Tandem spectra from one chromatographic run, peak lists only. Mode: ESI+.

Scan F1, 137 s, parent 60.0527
peak,mz,rel. int.
1,60.0527,100
2,54.0059,1

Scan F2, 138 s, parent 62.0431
peak,mz,rel. int.
1,62.0432,100
2,62.0368,71

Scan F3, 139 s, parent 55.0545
peak,mz,rel. int.
1,55.0545,100
2,53.0389,36
3,53.0025,16
4,51.0233,2

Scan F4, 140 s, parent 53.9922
peak,mz,rel. int.
1,53.9922,100
2,54.0059,39
3,53.9977,30
4,54.0422,5
5,53.0025,3
6,53.9395,1
7,54.0340,1
8,53.0139,1

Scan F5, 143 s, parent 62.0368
peak,mz,rel. int.
1,62.0368,100
2,56.5429,3

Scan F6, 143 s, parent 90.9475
peak,mz,rel. int.
1,72.9371,100
2,90.9475,69
3,73.0467,29
4,79.0208,8
5,81.0002,5
6,61.0106,5
7,62.9899,4
8,55.9346,4
9,65.0387,4
10,61.0286,3
11,73.0837,2
12,55.0545,1
13,87.0330,1

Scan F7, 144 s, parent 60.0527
peak,mz,rel. int.
1,60.0527,100
2,54.0058,1

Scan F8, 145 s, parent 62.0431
peak,mz,rel. int.
1,62.0432,100
2,62.0369,65
3,62.0321,16
4,61.9794,8

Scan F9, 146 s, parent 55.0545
peak,mz,rel. int.
1,55.0545,100
2,53.0389,37
3,53.0025,16
4,51.0233,1

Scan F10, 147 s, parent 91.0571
peak,mz,rel. int.
1,72.9371,100
2,91.0578,95
3,73.0467,27
4,79.0210,7
5,81.0003,5
6,65.0388,4
7,61.0106,4
8,62.9898,4
9,55.9347,3
10,55.0545,2
11,61.0286,2

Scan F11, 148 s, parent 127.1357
peak,mz,rel. int.
1,85.0759,100
2,110.0711,45
3,68.0495,10

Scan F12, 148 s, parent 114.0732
peak,mz,rel. int.
1,72.9370,100
2,90.9475,65
3,108.9581,16
4,86.0711,7
5,91.0572,6
6,68.0495,5
7,72.0807,3
8,71.0684,2
9,104.0816,2
10,97.0760,2
11,83.0684,2
12,70.0651,2
13,72.0444,2
14,55.9347,2
15,55.0544,1
16,86.0599,1
17,73.0467,1
18,97.0841,1

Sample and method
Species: Homo sapiens
Material: serum
Method: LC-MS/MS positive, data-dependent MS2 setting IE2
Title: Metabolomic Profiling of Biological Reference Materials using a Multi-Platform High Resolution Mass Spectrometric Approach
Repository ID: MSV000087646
